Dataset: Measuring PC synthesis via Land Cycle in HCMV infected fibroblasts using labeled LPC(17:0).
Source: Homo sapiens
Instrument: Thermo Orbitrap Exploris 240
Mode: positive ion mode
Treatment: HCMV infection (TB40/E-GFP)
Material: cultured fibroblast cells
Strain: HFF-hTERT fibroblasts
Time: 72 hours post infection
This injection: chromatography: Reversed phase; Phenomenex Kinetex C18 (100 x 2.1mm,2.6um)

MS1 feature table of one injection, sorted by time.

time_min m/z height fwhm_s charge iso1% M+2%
12.40 612.1806 1.3e5 74 1 37 -
12.40 976.8316 9.5e4 16 - - -
12.40 828.7584 9.1e4 4 - - -
12.40 396.3320 9.1e4 39 - - -
12.41 911.8780 4.8e5 5 1 58 -
12.41 937.7425 3.2e5 5 1 58 -
12.41 868.8256 2.5e5 5 - - -
12.41 896.8418 1.8e5 3 - - -
12.41 926.8974 1.6e5 7 - - -
12.41 954.7332 1.6e5 6 1 65 -
12.41 1755.5436 1.1e5 3 - - -
12.41 467.2620 1.0e5 29 - - -
12.41 493.2583 8.5e4 11 - - -
12.41 209.2012 7.8e4 25 - - -
12.41 529.4138 6.2e4 5 - - -
12.43 920.8637 7.7e5 7 1 86 -
12.43 778.7425 7.2e5 5 1 53 -
12.43 952.8314 4.8e5 7 1 62 -
12.43 991.9413 4.0e5 9 1 73 32
12.43 577.5187 3.7e5 6 - - -
12.43 1717.5293 2.5e5 3 - - -
12.43 1022.9092 1.8e5 5 1 66 -
12.43 1036.9253 1.5e5 9 1 87 -
12.43 927.7144 1.4e5 4 1 62 -
12.43 893.8160 1.3e5 3 - - -
12.43 764.7272 1.1e5 6 - - -
12.43 847.7929 1.0e5 11 - - -
12.43 715.5780 1.0e5 5 - - -
12.43 813.7297 9.7e4 7 - - -
12.43 312.3260 9.0e4 63 - - -
12.43 470.3686 8.9e4 36 - - -
12.43 1260.0336 8.4e4 4 - - -
12.43 435.3216 8.3e4 22 - - -
12.44 699.6044 7.1e5 5 1 54 16
12.44 938.8157 3.1e5 5 1 82 -
12.44 930.8829 1.2e5 15 1 73 -
12.45 957.7863 8.8e4 9 - - -
12.45 1546.3719 8.3e4 5 - - -
12.45 878.7274 8.2e4 7 - - -
12.47 1300.1896 5.5e5 4 1 93 50
12.47 677.5627 2.6e5 7 1 47 -
12.47 1508.3568 2.1e5 5 1 101 50
12.47 846.7896 2.1e5 8 - - -
12.47 851.7453 1.0e5 7 - - -
12.47 720.4101 7.4e4 7 - - -
12.47 746.5681 6.2e4 8 - - -
12.48 656.6336 7.1e5 4 1 59 -
12.48 726.7116 2.3e5 3 1 47 -
12.48 908.8042 2.2e5 5 1 62 -
12.48 698.6802 2.1e5 4 - - -
12.48 1534.3727 1.4e5 3 - - -
12.48 904.8673 1.3e5 9 - - -
12.48 1053.8669 1.0e5 16 - - -
12.48 1795.4847 1.0e5 4 1 146 -
12.48 836.7961 1.0e5 9 - - -
12.48 579.4019 6.2e4 32 - - -
12.50 918.8292 1.6e5 5 - - -
12.50 916.7765 1.5e5 7 - - -
12.50 907.2578 1.1e5 10 - - -
12.50 492.4256 9.5e4 74 - - -
12.50 429.1455 9.4e4 278 - - -
12.51 911.7449 4.6e5 7 1 74 15
12.51 796.7742 1.7e5 4 1 71 -
12.51 979.8503 8.8e4 30 - - -
12.52 932.8624 7.1e5 7 1 88 -
12.52 834.7899 6.5e5 9 1 54 -
12.52 918.8831 4.7e5 9 1 59 18
12.52 839.7448 2.5e5 10 1 77 -
12.52 919.7707 2.0e5 16 1 84 -
12.52 880.8673 1.8e5 4 1 51 -
12.52 770.6795 1.4e5 3 - - -
12.52 1052.8636 1.4e5 11 - - -
12.52 964.7618 9.0e4 5 - - -
12.52 1496.3567 8.9e4 3 - - -
12.52 660.6137 8.4e4 30 - - -
12.52 884.8050 8.4e4 5 - - -
12.54 1012.9253 5.6e5 16 1 81 -
12.54 862.7865 5.5e5 5 1 69 -
12.54 998.9096 5.2e5 16 1 84 -
12.54 927.9095 3.4e5 5 1 52 -
12.54 968.7691 1.9e5 14 1 53 -
12.54 899.8780 1.8e5 5 1 72 -
12.54 580.5379 1.3e5 9 - - -
12.54 878.7608 9.6e4 3 - - -
12.55 908.8636 6.4e5 5 1 64 19
12.55 687.6044 5.6e5 5 1 48 -
12.55 682.6490 4.3e5 5 1 44 -
12.55 565.5188 4.3e5 5 1 35 -
12.55 766.7427 3.0e5 5 1 57 -
12.55 925.7424 2.1e5 5 1 72 -
12.55 1024.9252 1.6e5 12 1 84 37
12.55 942.7332 1.3e5 9 - - -
12.55 517.4466 1.3e5 321 - - -
12.55 1317.1150 1.2e5 23 1 92 -
12.55 908.8257 1.0e5 7 - - -
12.55 905.8710 7.9e4 11 - - -
12.55 431.2427 6.7e4 13 - - -
12.56 940.8316 4.0e5 11 1 66 -
12.56 945.7867 1.0e5 11 1 78 -
12.56 1233.9455 8.7e4 3 - - -
12.58 978.8471 1.1e5 23 - - -
12.59 720.6647 5.8e5 5 1 50 15
12.59 804.7583 4.3e5 5 1 61 25
12.59 827.7453 4.0e5 7 1 49 23
12.59 725.6201 3.5e5 5 1 56 -
12.59 933.7866 2.6e5 14 1 68 -
12.59 549.5240 1.2e5 10 - - -
12.59 718.5306 8.0e4 9 - - -
12.59 741.5937 7.8e4 4 - - -
12.60 921.7867 3.1e5 11 - - -
12.60 860.8053 2.8e5 9 1 40 22
12.60 910.8201 1.6e5 5 1 61 -
12.60 966.8471 1.3e5 15 1 63 -
12.60 980.8988 1.2e5 4 - - -
12.60 489.4153 7.4e4 153 - - -
12.62 906.8832 7.4e5 7 1 58 21
12.62 925.8935 4.7e5 4 1 61 -
12.62 906.8296 4.5e5 3 - - -
12.62 904.7766 2.7e5 5 1 73 -
12.62 896.8047 2.6e5 4 1 60 -
12.62 944.8989 1.8e5 7 1 69 -
12.62 892.8678 1.8e5 8 1 69 -
12.62 882.8408 1.8e5 3 - - -
12.62 1005.9566 1.6e5 8 1 76 -
12.62 864.8365 9.4e4 5 - - -
12.62 462.2658 8.2e4 23 - - -
12.62 1320.1341 7.5e4 13 - - -
12.62 551.5398 6.2e4 4 - - -
12.63 591.5344 2.4e5 5 1 52 -
12.63 951.7584 2.1e5 4 1 81 -
12.63 968.7485 1.4e5 5 - - -
12.63 1259.9606 1.2e5 3 - - -
12.63 941.7310 9.2e4 3 - - -
12.63 605.5500 6.9e4 16 - - -
12.65 922.7900 2.1e5 11 1 40 -
12.65 865.7608 1.0e5 10 1 66 -
12.66 1038.9409 2.0e5 12 - - -
12.67 393.2909 6.9e4 14 - - -
12.69 954.8473 3.9e5 11 1 76 -
12.69 922.8209 1.3e5 7 1 87 -
12.69 959.8023 1.0e5 10 - - -
12.69 943.7683 8.8e4 3 2 102 -
12.69 831.7779 8.0e4 9 - - -
12.69 891.8554 7.5e4 7 - - -
12.69 872.8050 7.2e4 5 1 68 -
12.69 766.6190 6.3e4 21 - - -
12.70 914.8177 2.9e5 7 - - -
12.70 746.6803 1.2e5 7 1 70 -
12.70 1870.5035 1.1e5 3 - - -
12.70 830.7741 6.3e4 7 - - -
12.71 932.8988 7.2e5 9 1 61 24
12.71 946.8786 6.1e5 8 1 74 -
12.71 910.8667 5.9e5 8 1 31 -
12.71 754.7427 4.9e5 4 1 57 -
12.71 993.9567 4.5e5 7 1 74 26
12.71 670.6492 3.1e5 4 1 48 -
12.71 1039.9446 1.3e5 11 - - -
12.71 691.5784 1.1e5 3 - - -
12.73 209.1172 5.6e5 8 - - -
12.73 810.7899 4.1e5 5 1 77 21
12.73 894.8832 4.0e5 5 1 77 -
12.73 925.7605 3.7e5 7 1 73 21
12.73 815.7453 2.8e5 5 1 51 -
12.73 880.8649 1.1e5 7 - - -
12.73 603.5344 8.5e4 4 - - -
12.73 977.7744 8.5e4 5 - - -
12.73 869.7350 7.9e4 7 - - -
12.73 902.7278 7.7e4 21 - - -
12.73 751.6356 7.1e4 7 - - -
12.74 898.8203 2.0e5 5 1 69 -
12.74 913.8938 1.4e5 4 1 62 -
12.74 537.5241 1.3e5 5 - - -
12.74 892.7766 1.2e5 5 - - -
12.74 1319.1273 1.1e5 27 - - -
12.74 903.7770 7.9e4 3 - - -
12.75 922.8785 5.7e5 5 1 66 -
12.75 853.7607 5.2e5 9 1 55 21
12.75 579.5344 4.0e5 5 1 41 -
12.75 941.9255 2.7e5 5 1 61 -
12.75 890.8518 1.2e5 9 - - -
12.75 982.9136 8.0e4 7 1 90 -
12.75 780.6347 7.5e4 16 - - -
12.75 878.7276 6.2e4 14 - - -
12.77 939.7582 1.9e5 5 1 53 -
12.77 947.8027 1.2e5 7 1 78 -
12.77 467.2211 8.7e4 37 - - -
12.77 886.8204 8.0e4 16 - - -
12.77 490.3890 7.5e4 34 - - -
12.77 490.3161 6.7e4 7 - - -
12.77 992.9404 6.1e4 7 - - -
12.78 780.7583 6.7e5 5 1 52 15
12.78 531.4622 1.0e5 288 - - -
12.78 951.7765 8.2e4 9 1 71 -
12.78 509.4563 8.1e4 47 - - -
12.80 942.8472 5.4e5 8 1 61 -
12.80 935.8022 3.0e5 12 1 86 24
12.80 1026.9413 2.4e5 7 1 103 36
12.80 717.5940 1.1e5 4 - - -
12.80 549.5242 8.3e4 5 - - -
12.80 880.7797 7.4e4 6 - - -
